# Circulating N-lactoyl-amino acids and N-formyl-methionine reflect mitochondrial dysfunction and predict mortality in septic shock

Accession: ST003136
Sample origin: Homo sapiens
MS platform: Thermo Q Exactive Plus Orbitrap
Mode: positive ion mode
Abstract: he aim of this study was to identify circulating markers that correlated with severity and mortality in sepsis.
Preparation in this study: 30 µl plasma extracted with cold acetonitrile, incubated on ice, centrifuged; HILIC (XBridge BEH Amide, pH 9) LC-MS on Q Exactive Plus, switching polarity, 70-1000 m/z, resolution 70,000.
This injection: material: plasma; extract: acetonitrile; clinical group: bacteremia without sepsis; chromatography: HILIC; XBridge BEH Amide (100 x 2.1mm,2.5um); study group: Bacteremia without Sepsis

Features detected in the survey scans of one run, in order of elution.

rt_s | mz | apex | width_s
513 | 175.138 | 4.7e4 | 15
516 | 176.141 | 5.6e4 | 10
517 | 128.954 | 8.3e5 | 8
517 | 144.928 | 2.7e5 | 213
518 | 370.999 | 4.6e4 | 189
522 | 128.954 | 7.6e5 | 5
524 | 114.066 | 2.6e5 | 168
524 | 99.067 | 9.1e4 | 358
526 | 110.071 | 2.7e5 | 142
526 | 87.046 | 4.4e4 | 29
527 | 298.187 | 2.6e5 | 13
527 | 390.976 | 5.3e4 | 82
527 | 375.099 | 4.7e4 | 186
527 | 187.071 | 4.7e4 | 80
527 | 154.061 | 4.1e4 | 63
527 | 119.082 | 4.1e4 | 264
532 | 130.050 | 6.6e5 | 53
532 | 198.037 | 4.2e4 | 93
532 | 325.161 | 4.0e4 | 24
536 | 471.976 | 6.6e4 | 81
537 | 344.014 | 1.8e5 | 73
537 | 445.969 | 5.1e4 | 82
544 | 367.991 | 9.4e5 | 75
544 | 128.954 | 6.3e5 | 10
544 | 389.973 | 4.5e5 | 80
544 | 104.071 | 4.0e5 | 415
544 | 177.087 | 3.1e5 | 110
544 | 465.968 | 1.7e5 | 78
544 | 383.965 | 1.3e5 | 75
544 | 214.032 | 1.3e5 | 124
544 | 487.951 | 1.2e5 | 84
544 | 443.986 | 1.2e5 | 77
544 | 324.002 | 7.8e4 | 78
544 | 712.993 | 7.6e4 | 46
544 | 159.149 | 7.5e4 | 29
544 | 734.975 | 7.3e4 | 45
544 | 365.996 | 5.8e4 | 73
544 | 509.933 | 5.6e4 | 82
544 | 708.038 | 4.4e4 | 47
544 | 467.951 | 4.2e4 | 86
